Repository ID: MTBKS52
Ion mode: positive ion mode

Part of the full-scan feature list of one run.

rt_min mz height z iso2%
17.41 649.651 4.1e1 - -
17.41 522.502 3.9e1 - -
17.41 560.518 3.5e1 - -
17.41 510.508 3.5e1 - -
17.41 587.532 3.2e1 - -
17.41 657.595 3.2e1 - -
17.41 651.674 2.8e1 - -
17.42 568.591 5.6e1 - -
17.42 660.645 4.7e1 - -
17.42 593.596 3.1e1 - -
17.42 544.491 1.6e1 - -
17.42 341.272 1.6e1 - -
17.42 894.501 1.5e1 - -
17.43 563.537 3.6e1 - -
17.43 445.319 3.2e1 - -
17.43 605.588 3.2e1 - -
17.43 625.655 2.1e1 - -
17.43 712.687 1.5e1 - -
17.44 672.657 3.6e1 - -
17.44 596.487 2.4e1 - -
17.44 492.451 2.2e1 - -
17.44 752.541 1.7e1 - -
17.44 583.501 1.6e1 - -
17.45 764.541 4.7e1 - -
17.45 876.621 3.8e1 - -
17.45 882.497 2.7e1 1 -
17.45 782.522 2.4e1 - -
17.45 626.576 2.4e1 - -
17.45 601.550 2.3e1 - -
17.45 1739.998 2.2e1 - -
17.45 124.092 1.4e1 - -
17.45 720.464 4.8e1 - -
17.45 1505.976 2.7e1 - -
17.45 553.544 2.7e1 - -
17.45 713.477 2.5e1 - -
17.45 102.094 2.1e1 - -
17.45 612.650 1.9e1 - -
17.46 705.393 4.2e1 - -
17.46 529.406 4.1e1 - -
17.46 652.679 3.5e1 - -
